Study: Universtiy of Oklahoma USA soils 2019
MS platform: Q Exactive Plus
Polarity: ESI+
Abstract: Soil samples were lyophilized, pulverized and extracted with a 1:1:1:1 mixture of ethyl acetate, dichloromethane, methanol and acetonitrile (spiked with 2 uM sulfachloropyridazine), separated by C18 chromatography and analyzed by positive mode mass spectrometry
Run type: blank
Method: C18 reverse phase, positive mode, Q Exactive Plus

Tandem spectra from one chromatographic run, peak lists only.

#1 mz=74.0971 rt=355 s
strong (>30%): 74.097
medium (5-30%): 56.050 57.034
weak (<5%): 51.973 57.071

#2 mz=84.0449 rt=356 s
strong (>30%): 84.045
medium (5-30%): 56.050
weak (<5%): 69.058

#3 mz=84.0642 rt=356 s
strong (>30%): 56.050
weak (<5%): 67.055

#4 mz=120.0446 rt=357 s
strong (>30%): 102.092
medium (5-30%): 74.060 103.055 108.886 120.045

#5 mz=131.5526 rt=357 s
strong (>30%): 86.097 99.004 122.019
medium (5-30%): 97.008
weak (<5%): 60.987 69.070 78.998 80.993 104.009

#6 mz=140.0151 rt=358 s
strong (>30%): 74.097
medium (5-30%): 56.966 116.972
weak (<5%): 56.968

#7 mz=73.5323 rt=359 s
strong (>30%): 56.050 57.034
medium (5-30%): 51.635 56.058 71.881

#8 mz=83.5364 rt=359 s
strong (>30%): 56.050
medium (5-30%): 55.055 73.103

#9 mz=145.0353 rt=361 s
strong (>30%): 122.019
medium (5-30%): 62.930 78.998 97.008 121.966 145.035
weak (<5%): 60.987 104.009 140.030

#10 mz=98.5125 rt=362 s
strong (>30%): 56.966
weak (<5%): 70.066

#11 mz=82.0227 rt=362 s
strong (>30%): 56.965
medium (5-30%): 71.001 71.004 74.100 78.944 79.018

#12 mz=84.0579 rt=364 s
strong (>30%): 56.050 84.056

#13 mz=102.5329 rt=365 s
strong (>30%): 56.965 79.018
medium (5-30%): 70.013 88.024

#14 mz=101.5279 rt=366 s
strong (>30%): 56.965 79.018
medium (5-30%): 70.013 88.023
weak (<5%): 59.061

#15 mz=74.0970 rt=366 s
strong (>30%): 74.097
medium (5-30%): 56.050 57.034
weak (<5%): 57.071 71.526

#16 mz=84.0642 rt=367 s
strong (>30%): 56.050
weak (<5%): 60.083

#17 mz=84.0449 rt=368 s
strong (>30%): 84.045
medium (5-30%): 56.050
weak (<5%): 67.055 82.020

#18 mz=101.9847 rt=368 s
strong (>30%): 56.965 79.018
medium (5-30%): 70.013 88.024

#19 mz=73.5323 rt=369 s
strong (>30%): 56.050 70.413
medium (5-30%): 50.242 55.208 57.034 58.020 58.551

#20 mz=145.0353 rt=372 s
strong (>30%): 122.019
medium (5-30%): 62.930 78.998 97.008 121.966 145.035
weak (<5%): 60.987 140.029

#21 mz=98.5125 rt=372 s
strong (>30%): 56.965
medium (5-30%): 70.066
weak (<5%): 57.045

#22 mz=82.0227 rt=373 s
strong (>30%): 56.966
medium (5-30%): 71.002 79.972

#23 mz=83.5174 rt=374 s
strong (>30%): 56.050 75.077

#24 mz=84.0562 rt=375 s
strong (>30%): 56.050 84.056
weak (<5%): 73.047

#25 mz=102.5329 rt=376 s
strong (>30%): 56.965 79.018
medium (5-30%): 70.013 88.024

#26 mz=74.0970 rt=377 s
strong (>30%): 74.097
medium (5-30%): 56.050 57.034
weak (<5%): 57.070 70.578 70.581

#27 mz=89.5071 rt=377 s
strong (>30%): 72.081
medium (5-30%): 61.029 72.045
weak (<5%): 61.078

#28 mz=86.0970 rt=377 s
strong (>30%): 86.097
medium (5-30%): 58.066 69.034 69.070
weak (<5%): 82.087

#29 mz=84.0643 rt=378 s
strong (>30%): 56.050

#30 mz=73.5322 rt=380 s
strong (>30%): 56.050 71.074
medium (5-30%): 57.034
